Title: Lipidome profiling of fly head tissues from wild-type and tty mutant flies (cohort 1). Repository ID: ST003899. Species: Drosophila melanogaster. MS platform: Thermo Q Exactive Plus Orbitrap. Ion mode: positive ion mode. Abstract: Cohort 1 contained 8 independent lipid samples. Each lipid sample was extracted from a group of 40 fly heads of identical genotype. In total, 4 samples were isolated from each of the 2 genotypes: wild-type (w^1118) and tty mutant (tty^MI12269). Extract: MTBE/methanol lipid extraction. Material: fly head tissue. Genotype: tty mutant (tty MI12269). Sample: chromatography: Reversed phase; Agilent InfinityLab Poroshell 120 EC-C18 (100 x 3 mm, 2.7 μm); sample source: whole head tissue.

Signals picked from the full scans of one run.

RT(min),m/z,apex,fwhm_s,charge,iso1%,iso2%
15.83,591.948,1.5e5,5,-,-,-
15.84,880.795,4.1e5,11,1,79,-
15.84,573.488,3.3e5,8,-,-,-
15.84,895.757,2.4e5,8,-,-,-
15.84,481.425,1.8e5,5,-,-,-
15.86,798.667,5.7e5,13,-,-,-
15.86,529.440,1.3e5,4,-,-,-
15.86,464.349,1.1e5,4,-,-,-
15.87,574.491,2.0e5,7,-,-,-
15.87,848.732,1.7e5,4,-,-,-
15.87,561.917,1.3e5,4,-,-,-
15.87,534.886,8.5e4,3,-,-,-
15.88,785.664,3.0e5,9,-,-,-
15.89,506.421,1.8e5,7,-,-,-
15.89,810.792,1.7e5,6,-,-,-
15.89,521.440,1.2e5,4,-,-,-
15.89,308.280,7.1e4,4,-,-,-
15.90,360.180,1.6e5,10,-,-,-
15.90,377.320,1.3e5,9,-,-,-
15.90,447.347,1.2e5,4,-,-,-
15.91,849.694,4.7e5,5,1,46,-
15.91,940.833,2.4e5,10,-,-,-
15.91,684.204,2.1e5,12,-,-,-
15.91,786.667,1.9e5,8,-,-,-
15.91,367.336,1.2e5,11,-,-,-
15.92,309.227,3.0e5,9,-,-,-
15.92,789.680,1.7e5,6,-,-,-
15.92,380.339,1.6e5,3,-,-,-
15.92,383.204,1.4e5,7,-,-,-
15.93,535.472,3.1e5,10,1,50,-
15.93,894.754,2.6e5,10,-,-,-
15.93,731.578,1.4e5,4,-,-,-
15.94,857.741,5.4e5,10,-,-,-
15.94,848.752,3.4e5,6,-,-,-
15.94,811.679,3.3e5,7,1,69,-
15.94,773.664,2.3e5,6,-,-,-
15.94,774.667,2.1e5,3,-,-,-
15.94,772.720,2.1e5,6,-,-,-
15.94,610.184,1.5e5,5,-,-,-
15.94,589.948,1.1e5,4,-,-,-
15.95,894.812,1.5e5,4,-,-,-
15.95,464.293,1.4e5,6,-,-,-
15.95,450.333,9.9e4,5,-,-,-
15.97,882.724,3.0e5,4,-,-,-
15.97,524.476,2.6e5,11,-,-,-
15.97,464.349,1.6e5,4,-,-,-
15.97,758.222,1.5e5,4,-,-,-
15.97,795.011,1.4e5,2,-,-,-
15.97,795.428,1.3e5,5,-,-,-
15.98,840.792,6.1e5,9,-,-,-
15.98,399.251,3.0e5,5,-,-,-
15.98,813.659,2.0e5,7,-,-,-
15.98,745.557,1.7e5,8,-,-,-
15.99,593.942,5.9e5,133,-,-,-
15.99,954.849,2.6e5,9,1,89,-
15.99,824.733,1.3e5,6,-,-,-
16.00,551.494,1.6e5,12,-,-,-
16.00,794.011,1.9e5,7,-,-,-
16.00,795.444,1.2e5,5,-,-,-
16.01,924.785,4.6e5,10,-,-,-
16.01,799.739,2.6e5,8,-,-,-
16.01,308.279,9.4e4,6,-,-,-
16.02,777.697,2.5e5,7,-,-,-
16.02,819.994,1.5e5,12,-,-,-
16.05,433.905,9.7e4,4,-,-,-
16.06,372.319,1.0e5,8,-,-,-
16.06,383.204,1.0e5,5,-,-,-
16.06,925.789,2.7e5,12,-,-,-
16.06,493.408,1.4e5,20,-,-,-
16.06,820.996,1.4e5,7,2,122,-
16.07,576.507,3.3e5,8,-,-,-
16.07,509.456,2.4e5,4,-,-,-
16.07,575.474,1.5e5,7,-,-,-
16.07,368.264,1.4e5,5,-,-,-
16.09,908.845,2.3e5,8,-,-,-
16.10,812.755,1.6e5,5,-,-,-
16.11,803.712,2.1e5,14,-,-,-
16.11,829.727,2.1e5,9,-,-,-
16.13,850.766,6.6e5,9,1,17,-
16.13,868.822,1.7e5,5,-,-,-
16.13,825.756,2.0e5,8,-,-,-
16.13,785.736,1.8e5,9,-,-,-
16.13,621.974,1.5e5,11,-,-,-
16.14,831.729,1.4e5,8,-,-,-
16.14,564.989,1.2e5,7,-,-,-
16.15,538.882,1.4e5,5,-,-,-
16.16,444.275,3.4e5,107,-,-,-
16.17,431.262,1.4e5,5,-,-,-
16.17,307.248,1.1e5,9,-,-,-
16.18,535.884,1.3e5,6,-,-,-
16.19,884.771,3.6e5,8,-,-,-
16.19,711.633,1.7e5,8,-,-,-
16.19,521.440,1.1e5,4,-,-,-
16.20,533.885,3.9e5,4,-,-,-
16.20,813.694,3.8e5,7,1,66,-
16.20,877.725,2.5e5,8,1,70,-
16.20,563.503,2.5e5,10,-,-,-
16.20,610.184,1.7e5,9,-,-,-
16.20,515.424,1.5e5,34,-,-,-
16.20,747.723,1.2e5,4,-,-,-
16.20,430.888,1.1e5,15,-,-,-
16.21,367.336,5.5e5,11,1,32,-
16.21,839.709,2.4e5,8,-,-,-
16.21,840.712,2.2e5,8,-,-,-
16.22,868.823,2.8e5,7,-,-,-
16.22,716.523,2.6e5,10,-,-,-
16.22,876.784,2.2e5,4,-,-,-
16.22,329.005,1.2e5,6,-,-,-
16.23,885.773,2.7e5,11,-,-,-
16.23,758.221,1.6e5,14,-,-,-
16.23,745.558,1.4e5,11,-,-,-
16.23,982.879,1.4e5,6,-,-,-
16.23,486.355,1.3e5,7,-,-,-
16.23,393.315,8.9e4,5,-,-,-
16.24,812.656,1.0e5,4,-,-,-
16.25,914.895,3.2e5,5,-,-,-
16.25,552.507,1.4e5,7,-,-,-
16.25,318.191,8.5e4,6,-,-,-
16.25,523.472,6.7e5,9,-,-,-
16.25,926.802,3.7e5,7,-,-,-
16.25,500.371,2.9e5,14,-,-,-
16.25,718.538,2.8e5,12,-,-,-
16.25,464.293,1.3e5,6,-,-,-
16.25,822.011,1.1e5,7,-,-,-
16.27,899.876,3.4e5,6,1,56,-
16.28,828.792,3.4e5,9,-,-,-
16.28,823.508,1.8e5,10,1,65,-
16.28,538.881,1.3e5,5,-,-,-
16.28,915.900,1.2e5,5,-,-,-
16.29,831.805,6.7e5,10,1,25,-
16.29,566.913,2.2e5,13,-,-,-
16.29,313.274,1.0e5,5,-,-,-
16.30,372.319,1.8e5,9,-,-,-
16.30,878.778,1.3e5,8,-,-,-
16.30,339.345,1.3e5,5,-,-,-
16.31,913.892,3.9e5,9,-,-,-
16.31,464.349,1.1e5,14,-,-,-
16.31,758.569,9.6e4,11,-,-,-
16.32,307.248,1.4e5,5,-,-,-
16.32,493.408,1.3e5,10,-,-,-
16.32,564.989,1.0e5,4,-,-,-
16.33,524.476,2.9e5,8,-,-,-
16.33,831.744,2.4e5,6,-,-,-
16.33,879.784,1.1e5,4,-,-,-
16.33,501.408,1.0e5,11,-,-,-
16.34,805.729,2.7e5,8,-,-,-
16.34,849.556,1.8e5,12,1,49,-
16.34,852.762,1.2e5,8,-,-,-
16.34,368.264,1.0e5,12,-,-,-
16.34,847.993,9.1e4,5,-,-,-
16.36,591.947,1.5e5,33,-,-,-
16.36,595.942,1.3e5,4,-,-,-
16.37,431.262,1.4e5,7,-,-,-
16.38,853.786,1.7e5,10,-,-,-
16.38,313.273,1.0e5,7,-,-,-
16.38,936.877,2.4e5,7,-,-,-
16.38,579.526,1.2e5,8,-,-,-
16.39,563.916,1.9e5,16,-,-,-
16.39,871.757,1.5e5,13,-,-,-
16.40,830.723,1.6e5,9,-,-,-
16.40,710.630,1.4e5,36,-,-,-
16.40,535.884,1.1e5,4,-,-,-
16.41,601.519,1.5e5,10,-,-,-
16.42,812.762,4.0e5,12,-,-,-
16.42,495.441,1.3e5,13,-,-,-
16.42,551.494,1.2e5,9,-,-,-
16.42,577.480,1.1e5,8,-,-,-
16.43,563.503,2.6e5,11,-,-,-
16.43,684.614,1.3e5,13,-,-,-
16.43,847.978,1.2e5,9,-,-,-
16.44,840.783,2.7e5,10,-,-,-
16.44,684.203,1.9e5,7,-,-,-
16.45,711.633,1.1e5,11,-,-,-
16.45,878.799,4.3e5,9,-,-,-
16.45,737.648,1.1e5,12,-,-,-
16.46,308.279,1.1e5,6,-,-,-
16.48,971.883,2.4e5,11,-,-,-
16.48,758.222,1.1e5,5,-,-,-
16.48,595.943,9.1e4,5,-,-,-
16.48,591.535,7.4e4,3,-,-,-
16.49,984.896,3.3e5,8,1,65,-
16.49,536.958,1.0e5,4,-,-,-
16.50,879.741,5.7e5,10,1,61,-
16.50,928.833,1.8e5,11,-,-,-
16.50,726.661,1.5e5,18,-,-,-
16.50,521.457,1.5e5,11,-,-,-
16.50,464.349,1.4e5,32,-,-,-
16.50,622.564,1.4e5,10,-,-,-
16.50,745.557,1.3e5,17,-,-,-
16.50,548.467,1.3e5,10,-,-,-
16.50,719.542,1.2e5,17,-,-,-
16.50,537.488,1.2e5,6,-,-,-
16.50,957.868,1.2e5,5,-,-,-
16.50,370.201,1.2e5,8,-,-,-
16.50,507.424,9.3e4,8,-,-,-
16.50,904.797,8.2e4,2,-,-,-
16.51,841.726,4.1e5,10,1,60,-
16.51,970.879,3.1e5,9,-,-,-
16.51,430.888,1.8e5,6,-,-,-
16.51,731.578,1.4e5,13,-,-,-
